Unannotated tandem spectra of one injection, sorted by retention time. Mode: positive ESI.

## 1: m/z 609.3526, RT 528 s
149.136 ... 102
151.079 ... 134
168.103 ... 126
171.098 ... 110
180.098 ... 137
183.136 ... 92
189.092 ... 111
191.045 ... 101
206.069 ... 88
251.181 ... 182
261.052 ... 94
273.178 ... 102
274.063 ... 88
287.162 ... 95
289.193 ... 89
290.109 ... 86
301.155 ... 210
311.124 ... 103
315.055 ... 145
331.173 ... 90
349.212 ... 90
364.197 ... 95
378.121 ... 89
391.271 ... 98
397.185 ... 90
400.724 ... 90
431.309 ... 99
444.168 ... 102
484.267 ... 999
484.326 ... 160
485.272 ... 316
558.303 ... 88
586.305 ... 107
607.290 ... 98
607.327 ... 190
609.353 ... 325

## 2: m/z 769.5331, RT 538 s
137.087 ... 66
151.073 ... 73
155.069 ... 181
165.089 ... 136
180.099 ... 131
205.126 ... 84
221.115 ... 65
246.165 ... 79
275.180 ... 90
315.161 ... 71
328.151 ... 175
329.154 ... 86
330.169 ... 86
331.166 ... 71
423.244 ... 68
423.323 ... 200
424.324 ... 110
455.322 ... 88
499.391 ... 70
530.402 ... 77
590.421 ... 999
591.197 ... 84
591.427 ... 651
592.417 ... 132
607.418 ... 102
608.432 ... 691
609.433 ... 165
610.432 ... 127
625.441 ... 86
626.447 ... 185
627.445 ... 197
715.512 ... 200
716.499 ... 146
733.516 ... 113
734.501 ... 102
762.921 ... 65

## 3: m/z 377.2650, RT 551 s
93.071 ... 64
103.060 ... 64
105.068 ... 60
109.063 ... 65
121.063 ... 99
121.099 ... 77
123.108 ... 68
132.083 ... 62
133.100 ... 75
136.132 ... 68
137.022 ... 68
137.075 ... 71
146.932 ... 68
149.095 ... 999
150.099 ... 62
155.072 ... 113
175.140 ... 66
191.102 ... 68
201.170 ... 63
203.141 ... 74
207.137 ... 61
213.165 ... 74
216.118 ... 63
224.015 ... 66
237.042 ... 61
243.001 ... 69
247.177 ... 63
255.217 ... 68
278.249 ... 138
311.178 ... 89
318.246 ... 88
325.258 ... 65
329.210 ... 61
357.192 ... 64
375.251 ... 92
377.265 ... 243

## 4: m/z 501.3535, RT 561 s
64.915 ... 58
102.941 ... 49
145.100 ... 80
155.078 ... 52
161.088 ... 49
161.144 ... 50
180.098 ... 75
187.073 ... 48
189.165 ... 62
190.164 ... 49
191.180 ... 64
195.112 ... 59
197.137 ... 66
207.168 ... 50
207.197 ... 55
211.052 ... 52
233.068 ... 52
238.059 ... 51
260.128 ... 52
287.242 ... 52
300.203 ... 52
302.166 ... 59
327.222 ... 51
331.215 ... 49
337.271 ... 89
339.268 ... 53
345.148 ... 73
377.247 ... 55
385.204 ... 52
385.266 ... 51
415.318 ... 86
416.327 ... 68
469.354 ... 99
470.376 ... 72
499.371 ... 373
501.355 ... 999

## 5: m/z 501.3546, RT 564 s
110.074 ... 30
118.073 ... 30
119.086 ... 34
125.061 ... 32
129.094 ... 39
131.087 ... 33
147.072 ... 32
157.107 ... 43
161.128 ... 30
181.119 ... 44
192.071 ... 30
213.082 ... 30
224.092 ... 30
225.111 ... 37
237.111 ... 40
260.121 ... 43
261.151 ... 42
261.174 ... 30
263.192 ... 30
281.170 ... 42
337.270 ... 85
338.261 ... 56
353.205 ... 31
387.177 ... 32
406.671 ... 35
409.281 ... 34
411.984 ... 30
412.686 ... 34
457.322 ... 30
474.054 ... 33
479.197 ... 30
481.353 ... 30
484.083 ... 31
498.357 ... 57
499.374 ... 193
501.354 ... 999

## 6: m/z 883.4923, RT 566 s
97.030 ... 33
155.068 ... 70
166.087 ... 41
173.085 ... 31
180.099 ... 489
181.105 ... 50
204.074 ... 31
287.137 ... 150
288.134 ... 63
299.138 ... 999
300.142 ... 237
301.144 ... 66
303.167 ... 56
305.184 ... 253
317.139 ... 36
318.245 ... 33
396.300 ... 32
419.276 ... 85
421.279 ... 32
424.955 ... 32
427.284 ... 34
452.205 ... 60
464.223 ... 39
465.205 ... 41
465.233 ... 45
466.229 ... 58
467.349 ... 42
468.251 ... 42
487.320 ... 40
487.375 ... 58
591.318 ... 770
592.322 ... 304
593.315 ... 70
686.560 ... 32
756.390 ... 43
757.392 ... 33

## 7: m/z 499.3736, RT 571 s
91.054 ... 48
109.070 ... 54
109.104 ... 106
126.090 ... 73
127.094 ... 71
136.064 ... 50
140.043 ... 61
144.077 ... 49
150.089 ... 51
165.097 ... 54
175.110 ... 48
179.110 ... 53
205.134 ... 63
220.135 ... 48
241.124 ... 50
253.194 ... 51
257.219 ... 48
261.171 ... 56
267.170 ... 49
269.149 ... 49
304.216 ... 53
308.946 ... 52
317.251 ... 55
347.251 ... 138
348.252 ... 52
415.234 ... 51
448.245 ... 52
451.158 ... 48
455.312 ... 97
457.275 ... 54
467.336 ... 56
469.367 ... 146
470.366 ... 76
481.676 ... 50
497.356 ... 178
499.374 ... 999

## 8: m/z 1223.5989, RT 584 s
143.072 ... 50
155.070 ... 309
156.071 ... 62
173.078 ... 101
191.090 ... 76
200.121 ... 45
213.113 ... 45
214.112 ... 47
231.126 ... 50
301.157 ... 101
315.153 ... 56
327.170 ... 45
331.143 ... 62
349.165 ... 47
363.121 ... 62
452.180 ... 87
452.190 ... 43
613.293 ... 61
615.313 ... 54
617.327 ... 45
629.273 ... 46
631.284 ... 391
632.279 ... 99
632.987 ... 44
647.213 ... 47
647.268 ... 44
648.265 ... 43
649.293 ... 999
649.423 ... 61
650.296 ... 423
651.293 ... 55
652.307 ... 44
653.282 ... 58
1221.562 ... 85
1221.612 ... 60
1223.606 ... 420

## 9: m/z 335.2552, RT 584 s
133.104 ... 144
147.114 ... 104
159.119 ... 130
169.097 ... 148
173.137 ... 116
179.874 ... 108
180.102 ... 999
181.102 ... 146
204.033 ... 115
213.134 ... 137
214.143 ... 102
218.049 ... 196
219.787 ... 108
223.026 ... 104
224.060 ... 123
227.087 ... 106
229.135 ... 319
230.138 ... 158
236.058 ... 366
242.071 ... 145
253.134 ... 228
254.067 ... 170
255.212 ... 120
267.080 ... 209
272.155 ... 135
273.166 ... 152
281.226 ... 112
289.154 ... 148
301.153 ... 599
302.156 ... 251
303.101 ... 113
303.160 ... 109
321.113 ... 162
327.099 ... 134
331.121 ... 122
335.259 ... 134

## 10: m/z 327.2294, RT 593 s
105.074 ... 84
107.085 ... 87
109.103 ... 84
123.959 ... 84
135.078 ... 130
135.113 ... 129
135.994 ... 94
139.019 ... 211
139.082 ... 76
147.113 ... 77
149.094 ... 88
153.122 ... 82
155.036 ... 80
162.137 ... 91
163.146 ... 137
167.088 ... 82
175.097 ... 80
182.988 ... 79
188.147 ... 77
193.046 ... 146
195.087 ... 140
198.112 ... 107
207.009 ... 89
209.115 ... 99
226.073 ... 87
228.110 ... 78
233.151 ... 93
259.163 ... 82
263.941 ... 76
268.162 ... 77
282.165 ... 88
299.083 ... 79
301.138 ... 83
307.176 ... 111
317.096 ... 79
327.226 ... 999

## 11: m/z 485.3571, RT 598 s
95.090 ... 61
119.079 ... 63
137.013 ... 81
155.087 ... 72
161.134 ... 63
163.118 ... 82
165.089 ... 112
173.132 ... 124
176.082 ... 65
179.161 ... 64
182.094 ... 62
185.089 ... 67
186.123 ... 65
187.154 ... 67
189.162 ... 67
197.129 ... 70
223.155 ... 79
234.163 ... 62
242.070 ... 63
245.142 ... 72
246.887 ... 64
281.199 ... 67
307.250 ... 77
313.156 ... 62
319.250 ... 62
337.272 ... 136
358.109 ... 62
361.234 ... 63
379.147 ... 64
381.837 ... 66
408.197 ... 63
409.300 ... 68
432.231 ... 61
483.319 ... 87
483.356 ... 81
485.359 ... 999

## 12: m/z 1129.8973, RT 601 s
135.117 ... 20
149.132 ... 32
163.148 ... 28
169.122 ... 26
177.164 ... 29
191.180 ... 23
195.138 ... 36
209.153 ... 31
223.169 ... 29
245.226 ... 30
249.185 ... 33
263.200 ... 31
323.273 ... 44
341.284 ... 140
342.288 ... 36
359.297 ... 999
360.299 ... 249
361.301 ... 36

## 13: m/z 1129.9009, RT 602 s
135.116 ... 25
149.132 ... 39
163.148 ... 32
169.122 ... 28
177.163 ... 29
191.179 ... 21
195.138 ... 34
209.153 ... 30
223.169 ... 28
237.184 ... 21
245.226 ... 29
249.185 ... 34
263.200 ... 29
277.216 ... 21
323.273 ... 53
341.284 ... 137
342.287 ... 45
359.297 ... 999
360.299 ... 254
361.301 ... 32

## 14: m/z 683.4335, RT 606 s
95.096 ... 59
109.101 ... 59
133.089 ... 120
137.141 ... 57
163.149 ... 62
166.095 ... 71
168.104 ... 57
174.055 ... 61
177.094 ... 63
199.009 ... 66
213.113 ... 82
240.092 ... 59
269.218 ... 62
271.146 ... 60
292.237 ... 82
294.197 ... 57
301.215 ... 57
339.274 ... 99
343.280 ... 58
348.696 ... 60
353.193 ... 87
367.148 ... 57
375.271 ... 137
376.327 ... 57
387.221 ... 58
395.131 ... 66
398.207 ... 60
402.199 ... 75
405.303 ... 70
415.238 ... 64
521.236 ... 59
638.215 ... 58
662.464 ... 67
664.435 ... 62
681.425 ... 59
683.438 ... 999

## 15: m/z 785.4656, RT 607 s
92.068 ... 36
133.065 ... 36
141.049 ... 37
155.068 ... 57
175.076 ... 39
175.106 ... 37
229.150 ... 35
248.215 ... 43
251.144 ... 35
265.047 ... 38
290.144 ... 42
309.845 ... 47
333.208 ... 35
337.208 ... 37
343.228 ... 41
357.237 ... 35
357.297 ... 35
367.160 ... 42
371.204 ... 65
389.081 ... 38
392.177 ... 36
429.224 ... 36
443.198 ... 45
461.182 ... 38
467.251 ... 35
479.324 ... 48
483.249 ... 35
487.236 ... 48
488.246 ... 41
509.392 ... 41
593.282 ... 35
596.812 ... 36
668.551 ... 39
681.311 ... 37
773.241 ... 43
785.467 ... 999

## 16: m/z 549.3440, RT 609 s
180.101 ... 146
181.105 ... 23
229.168 ... 57
257.165 ... 999
258.168 ... 193
259.169 ... 24
422.247 ... 21

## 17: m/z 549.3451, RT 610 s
180.102 ... 186
181.105 ... 45
199.125 ... 20
229.169 ... 66
257.165 ... 999
258.168 ... 202
422.245 ... 21

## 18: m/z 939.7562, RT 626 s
321.212 ... 24
322.210 ... 29
337.208 ... 38
339.219 ... 207
340.225 ... 46
341.223 ... 21
343.217 ... 27
355.212 ... 40
356.214 ... 24
357.231 ... 383
358.232 ... 87
373.209 ... 23
375.243 ... 223
376.249 ... 65
457.332 ... 29
469.333 ... 40
637.470 ... 57
638.467 ... 26
639.488 ... 999
640.492 ... 409
641.499 ... 127
642.483 ... 20
643.489 ... 33

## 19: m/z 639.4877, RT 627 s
103.040 ... 70
139.080 ... 44
147.066 ... 48
147.119 ... 46
177.113 ... 64
177.130 ... 46
205.120 ... 45
219.113 ... 45
223.106 ... 47
225.136 ... 45
225.171 ... 45
248.245 ... 67
258.960 ... 45
291.186 ... 45
321.211 ... 170
322.217 ... 131
323.254 ... 155
327.232 ... 114
337.208 ... 70
337.273 ... 132
338.129 ... 47
339.219 ... 779
340.222 ... 226
341.206 ... 62
343.218 ... 113
345.911 ... 47
355.216 ... 93
357.231 ... 999
358.237 ... 167
373.226 ... 49
375.240 ... 363
376.244 ... 76
482.323 ... 49
619.374 ... 76
636.368 ... 55
639.485 ... 140

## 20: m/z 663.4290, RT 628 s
103.040 ... 38
111.120 ... 33
130.978 ... 30
133.082 ... 41
139.822 ... 32
144.811 ... 34
145.115 ... 32
151.105 ... 31
159.114 ... 32
207.138 ... 32
219.058 ... 32
249.173 ... 31
251.033 ... 32
261.042 ... 29
273.087 ... 51
285.171 ... 32
287.229 ... 40
305.247 ... 30
315.126 ... 37
327.236 ... 67
328.218 ... 35
337.135 ... 35
345.116 ... 31
357.218 ... 35
357.244 ... 38
359.262 ... 55
360.257 ... 37
361.195 ... 34
365.226 ... 38
381.170 ... 32
605.421 ... 60
606.424 ... 40
633.552 ... 32
649.446 ... 48
661.485 ... 31
663.428 ... 999

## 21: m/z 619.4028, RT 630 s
139.085 ... 31
146.986 ... 26
189.138 ... 33
202.165 ... 27
210.112 ... 29
243.942 ... 27
245.144 ... 27
255.195 ... 28
267.946 ... 29
279.067 ... 28
287.233 ... 37
290.002 ... 28
291.164 ... 33
301.155 ... 77
319.076 ... 28
319.228 ... 91
320.221 ... 51
322.947 ... 29
323.257 ... 137
327.229 ... 39
328.144 ... 27
345.282 ... 26
392.054 ... 26
393.975 ... 45
397.037 ... 27
455.986 ... 43
466.327 ... 31
475.988 ... 45
477.989 ... 38
479.021 ... 32
540.010 ... 87
558.016 ... 45
561.398 ... 91
562.405 ... 60
616.492 ... 35
619.402 ... 999

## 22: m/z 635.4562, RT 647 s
130.992 ... 70
131.972 ... 74
163.141 ... 82
175.138 ... 89
213.122 ... 74
272.112 ... 71
303.049 ... 70
313.121 ... 68
318.139 ... 70
321.242 ... 426
322.236 ... 134
323.247 ... 103
327.234 ... 160
328.230 ... 95
329.238 ... 92
333.228 ... 119
335.122 ... 97
335.237 ... 71
337.206 ... 588
337.270 ... 96
338.203 ... 193
339.201 ... 92
341.206 ... 129
343.232 ... 78
347.193 ... 68
347.220 ... 69
353.680 ... 85
355.214 ... 999
356.220 ... 162
357.224 ... 85
373.221 ... 649
374.229 ... 170
375.250 ... 76
377.233 ... 71
588.277 ... 72
635.459 ... 260

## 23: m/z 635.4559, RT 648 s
104.910 ... 91
127.153 ... 88
133.100 ... 89
184.848 ... 91
188.146 ... 92
213.125 ... 97
225.105 ... 97
258.192 ... 100
263.241 ... 114
318.221 ... 131
321.238 ... 577
321.331 ... 95
327.226 ... 269
328.229 ... 120
335.212 ... 103
335.253 ... 107
336.284 ... 123
337.204 ... 600
338.208 ... 166
339.191 ... 173
339.215 ... 126
340.194 ... 100
341.242 ... 95
347.706 ... 91
348.162 ... 151
355.217 ... 999
355.273 ... 89
356.220 ... 258
365.227 ... 93
373.228 ... 351
374.234 ... 89
375.238 ... 114
391.047 ... 99
398.174 ... 107
501.303 ... 100
632.427 ... 124

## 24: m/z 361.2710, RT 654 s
96.995 ... 42
98.975 ... 58
102.975 ... 55
109.051 ... 38
109.096 ... 44
121.097 ... 46
127.061 ... 41
135.117 ... 39
136.149 ... 38
141.961 ... 38
153.129 ... 40
160.078 ... 46
168.110 ... 51
172.023 ... 43
173.135 ... 43
177.115 ... 40
179.113 ... 52
180.023 ... 38
183.230 ... 38
189.120 ... 115
190.127 ... 40
191.127 ... 50
198.127 ... 58
199.126 ... 78
208.051 ... 42
227.024 ... 40
245.119 ... 46
277.109 ... 38
281.127 ... 42
321.170 ... 40
321.348 ... 44
331.899 ... 49
343.260 ... 91
349.382 ... 52
359.265 ... 68
361.270 ... 999

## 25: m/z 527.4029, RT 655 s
98.976 ... 145
109.104 ... 36
116.988 ... 47
117.065 ... 33
123.115 ... 40
133.099 ... 32
135.118 ... 71
137.071 ... 31
147.114 ... 69
149.134 ... 31
158.995 ... 41
168.117 ... 102
169.012 ... 32
177.121 ... 96
189.122 ... 370
190.125 ... 35
198.126 ... 999
199.125 ... 98
200.116 ... 51
207.129 ... 34
239.183 ... 34
261.257 ... 33
303.267 ... 38
317.196 ... 35
321.275 ... 33
336.234 ... 34
340.119 ... 34
358.261 ... 611
358.762 ... 339
359.266 ... 120
359.757 ... 63
360.176 ... 33
361.270 ... 32
376.885 ... 34
377.236 ... 222
419.237 ... 31

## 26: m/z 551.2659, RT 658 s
93.075 ... 36
122.098 ... 44
133.065 ... 51
147.017 ... 37
165.097 ... 39
173.101 ... 40
214.014 ... 38
253.129 ... 37
319.193 ... 38
378.247 ... 41
397.284 ... 40
405.174 ... 44
407.682 ... 37
408.229 ... 55
411.367 ... 76
421.210 ... 37
422.259 ... 59
423.260 ... 96
436.217 ... 38
449.242 ... 70
449.315 ... 37
451.243 ... 93
452.258 ... 38
453.077 ... 37
463.213 ... 75
465.224 ... 46
495.271 ... 127
496.287 ... 110
508.241 ... 56
520.079 ... 39
522.268 ... 41
523.266 ... 389
524.269 ... 301
536.240 ... 94
537.247 ... 55
551.265 ... 999

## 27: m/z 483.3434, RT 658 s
78.087 ... 60
98.983 ... 70
142.891 ... 102
149.098 ... 102
159.084 ... 80
167.100 ... 87
168.104 ... 61
185.037 ... 72
189.124 ... 61
204.145 ... 61
211.073 ... 62
221.150 ... 65
228.143 ... 71
233.214 ... 61
235.164 ... 97
236.022 ... 61
254.110 ... 64
273.195 ... 116
283.214 ... 63
286.182 ... 65
307.180 ... 63
319.257 ... 482
320.259 ... 127
321.273 ... 99
337.286 ... 90
338.142 ... 63
358.187 ... 65
358.771 ... 64
411.198 ... 68
416.085 ... 69
423.329 ... 71
423.367 ... 70
427.097 ... 61
463.147 ... 66
481.370 ... 105
483.344 ... 999

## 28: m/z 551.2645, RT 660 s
107.970 ... 114
147.966 ... 123
151.072 ... 114
175.144 ... 112
195.024 ... 112
198.126 ... 137
224.060 ... 112
233.157 ... 117
238.087 ... 130
243.048 ... 116
249.160 ... 121
255.265 ... 116
275.995 ... 139
280.005 ... 119
297.068 ... 119
318.699 ... 114
327.233 ... 146
361.267 ... 123
373.148 ... 117
383.026 ... 150
383.124 ... 134
403.179 ... 126
403.283 ... 112
451.260 ... 175
476.342 ... 126
483.344 ... 116
495.270 ... 228
495.981 ... 148
505.316 ... 177
508.265 ... 141
515.361 ... 116
521.217 ... 119
523.276 ... 354
524.274 ... 206
536.235 ... 152
551.266 ... 999

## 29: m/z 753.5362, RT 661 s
133.100 ... 40
165.097 ... 41
166.095 ... 48
168.096 ... 47
169.169 ... 40
170.052 ... 44
175.068 ... 46
205.110 ... 43
293.184 ... 63
305.198 ... 44
328.156 ... 59
343.080 ... 45
378.261 ... 45
403.279 ... 41
414.349 ... 60
421.446 ... 49
425.337 ... 77
427.359 ... 106
437.203 ... 40
442.184 ... 46
464.148 ... 45
466.730 ... 47
565.111 ... 40
589.645 ... 40
592.434 ... 999
592.546 ... 62
593.439 ... 427
594.446 ... 114
608.439 ... 43
610.444 ... 318
611.439 ... 71
717.524 ... 137
718.500 ... 68
718.535 ... 61
733.516 ... 50
751.535 ... 45

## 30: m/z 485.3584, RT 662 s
101.024 ... 94
121.101 ... 80
134.058 ... 75
135.121 ... 74
135.975 ... 84
149.126 ... 76
149.155 ... 89
159.004 ... 75
190.938 ... 84
201.140 ... 80
210.118 ... 102
217.125 ... 84
219.136 ... 76
221.088 ... 86
227.033 ... 89
239.134 ... 76
259.128 ... 75
264.157 ... 77
266.952 ... 83
275.209 ... 107
288.085 ... 80
291.157 ... 76
297.146 ... 75
299.202 ... 90
319.256 ... 89
319.303 ... 83
321.277 ... 128
322.279 ... 124
368.867 ... 77
373.170 ... 81
380.242 ... 75
400.164 ... 76
459.190 ... 81
471.267 ... 86
483.343 ... 394
485.355 ... 999

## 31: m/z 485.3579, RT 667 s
109.101 ... 446
118.971 ... 446
133.107 ... 477
168.106 ... 500
175.145 ... 446
181.060 ... 454
187.034 ... 454
207.112 ... 446
217.952 ... 446
225.108 ... 454
249.116 ... 446
250.193 ... 568
253.173 ... 537
255.052 ... 424
265.111 ... 431
269.214 ... 424
273.247 ... 439
274.125 ... 416
276.094 ... 446
314.995 ... 424
319.178 ... 446
325.213 ... 560
328.118 ... 598
364.065 ... 492
367.822 ... 537
383.127 ... 461
387.200 ... 439
389.178 ... 469
423.125 ... 446
447.298 ... 454
455.169 ... 454
466.183 ... 439
478.305 ... 605
483.322 ... 643
483.371 ... 583
485.360 ... 999

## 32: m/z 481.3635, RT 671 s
98.976 ... 104
125.061 ... 104
149.131 ... 86
163.148 ... 99
188.004 ... 93
190.038 ... 103
194.104 ... 86
196.106 ... 88
206.040 ... 94
207.172 ... 119
213.021 ... 88
221.940 ... 110
226.153 ... 90
233.263 ... 110
252.187 ... 99
263.024 ... 91
266.913 ... 87
270.821 ... 100
277.219 ... 123
297.092 ... 91
297.188 ... 99
315.164 ... 86
321.288 ... 91
339.042 ... 97
339.207 ... 97
339.302 ... 99
359.109 ... 96
371.820 ... 96
392.723 ... 109
397.303 ... 116
422.365 ... 135
445.232 ... 88
461.429 ... 106
462.330 ... 97
479.316 ... 145
481.363 ... 999

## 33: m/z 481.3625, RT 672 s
109.098 ... 170
123.124 ... 94
145.011 ... 114
149.098 ... 120
150.057 ... 91
150.103 ... 120
150.147 ... 93
152.102 ... 93
159.116 ... 101
167.100 ... 107
168.091 ... 96
173.963 ... 124
174.005 ... 98
177.020 ... 100
177.127 ... 93
189.124 ... 93
189.160 ... 86
205.121 ... 156
213.166 ... 93
241.130 ... 87
259.172 ... 124
259.208 ... 96
261.052 ... 94
297.212 ... 106
299.137 ... 115
306.975 ... 90
327.190 ... 90
346.272 ... 90
353.183 ... 96
367.357 ... 106
397.305 ... 113
403.203 ... 87
451.353 ... 111
461.421 ... 113
479.414 ... 94
481.363 ... 999

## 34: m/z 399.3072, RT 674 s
108.090 ... 58
108.972 ... 58
115.961 ... 66
126.980 ... 66
131.004 ... 111
135.123 ... 58
145.093 ... 66
151.006 ... 60
161.130 ... 58
163.143 ... 62
175.111 ... 72
177.001 ... 59
190.084 ... 84
191.023 ... 60
208.037 ... 82
213.994 ... 92
214.093 ... 70
222.901 ... 60
225.087 ... 70
229.195 ... 64
241.075 ... 70
242.135 ... 75
253.025 ... 70
256.018 ... 65
273.198 ... 58
295.204 ... 65
298.189 ... 66
298.931 ... 70
315.214 ... 60
339.679 ... 77
341.234 ... 64
353.908 ... 64
360.256 ... 60
384.378 ... 72
397.278 ... 58
399.307 ... 999

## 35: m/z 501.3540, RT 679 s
93.068 ... 71
119.084 ... 81
173.052 ... 66
197.132 ... 69
197.190 ... 89
211.122 ... 70
219.049 ... 77
220.070 ... 66
229.222 ... 89
233.197 ... 66
246.207 ... 70
248.101 ... 83
248.163 ... 90
254.187 ... 71
263.205 ... 75
266.112 ... 68
266.307 ... 87
271.126 ... 73
273.179 ... 153
278.113 ... 70
285.218 ... 69
291.242 ... 69
321.239 ... 75
321.303 ... 69
325.162 ... 71
377.260 ... 84
385.248 ... 71
388.191 ... 75
406.363 ... 69
411.311 ... 70
427.255 ... 69
441.333 ... 73
498.328 ... 111
498.358 ... 67
499.362 ... 152
501.354 ... 999

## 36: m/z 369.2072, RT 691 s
52.897 ... 72
111.065 ... 74
116.982 ... 94
117.032 ... 75
124.089 ... 92
143.070 ... 75
144.963 ... 80
145.061 ... 84
150.077 ... 74
161.059 ... 79
162.946 ... 78
166.995 ... 75
167.136 ... 80
179.062 ... 89
180.034 ... 83
180.986 ... 100
191.950 ... 79
198.969 ... 103
204.031 ... 81
212.919 ... 74
214.256 ... 72
216.985 ... 102
222.999 ... 88
228.083 ... 74
230.995 ... 102
234.993 ... 103
238.011 ... 75
253.006 ... 94
269.104 ... 80
269.185 ... 79
278.121 ... 153
285.103 ... 127
286.105 ... 83
327.225 ... 149
353.235 ... 75
369.207 ... 999

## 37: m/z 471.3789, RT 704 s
98.973 ... 105
117.064 ... 95
125.061 ... 103
126.119 ... 100
165.020 ... 127
166.984 ... 90
179.113 ... 97
187.122 ... 100
189.014 ... 120
190.998 ... 93
191.172 ... 95
201.002 ... 123
202.029 ... 98
205.023 ... 95
206.975 ... 110
225.028 ... 122
226.070 ... 100
248.802 ... 92
265.202 ... 103
281.894 ... 108
284.024 ... 103
296.137 ... 90
301.141 ... 95
306.143 ... 93
319.733 ... 98
321.247 ... 122
329.257 ... 92
333.128 ... 98
335.199 ... 107
354.869 ... 120
371.226 ... 108
381.336 ... 120
383.167 ... 107
441.023 ... 115
469.530 ... 90
471.376 ... 999

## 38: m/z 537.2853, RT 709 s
114.972 ... 46
117.094 ... 50
159.077 ... 50
163.108 ... 49
181.124 ... 50
187.061 ... 46
188.067 ... 46
199.032 ... 57
225.144 ... 94
227.163 ... 68
233.108 ... 51
243.885 ... 54
265.179 ... 48
271.129 ... 50
309.274 ... 48
315.818 ... 50
405.302 ... 49
422.087 ... 51
422.252 ... 94
423.259 ... 70
436.264 ... 74
437.274 ... 145
441.320 ... 64
453.386 ... 51
457.354 ... 75
463.232 ... 70
464.300 ... 48
466.312 ... 55
475.176 ... 57
494.270 ... 59
495.257 ... 50
508.244 ... 58
509.292 ... 446
510.290 ... 218
522.256 ... 60
537.285 ... 999

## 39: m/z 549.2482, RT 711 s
151.074 ... 50
169.046 ... 46
175.087 ... 54
175.155 ... 47
182.086 ... 47
195.044 ... 47
215.179 ... 53
216.128 ... 52
217.102 ... 46
239.085 ... 47
257.184 ... 56
263.041 ... 46
265.043 ... 56
265.159 ... 50
271.090 ... 47
277.096 ... 49
293.216 ... 57
306.084 ... 64
356.129 ... 47
391.153 ... 49
397.231 ... 55
414.356 ... 54
447.211 ... 73
455.097 ... 47
462.247 ... 47
466.756 ... 47
476.231 ... 47
489.209 ... 48
490.231 ... 58
501.302 ... 47
515.343 ... 47
517.331 ... 47
521.253 ... 69
522.241 ... 51
523.255 ... 60
549.247 ... 999

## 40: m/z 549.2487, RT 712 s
110.108 ... 78
135.114 ... 75
141.129 ... 73
151.011 ... 76
159.117 ... 77
183.058 ... 100
195.194 ... 97
210.020 ... 80
255.862 ... 90
275.204 ... 102
277.223 ... 100
289.071 ... 81
301.228 ... 78
352.130 ... 89
352.798 ... 76
363.167 ... 82
367.243 ... 77
373.801 ... 76
409.269 ... 94
417.290 ... 76
425.098 ... 82
434.763 ... 94
456.274 ... 85
462.223 ... 78
463.249 ... 77
465.130 ... 80
477.257 ... 76
491.242 ... 96
497.265 ... 102
506.230 ... 100
520.229 ... 75
521.249 ... 126
533.395 ... 88
535.375 ... 117
547.316 ... 84
549.245 ... 999

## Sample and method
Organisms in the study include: Homo sapiens, Rattus norvegicus
Acquired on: maXis
Preparation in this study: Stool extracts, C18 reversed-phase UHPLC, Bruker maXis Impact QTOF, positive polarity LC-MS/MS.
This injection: method: C18 RP-UHPLC, positive mode, Bruker maXis Impact; material: stool
Data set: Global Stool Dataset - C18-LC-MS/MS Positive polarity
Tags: Stool
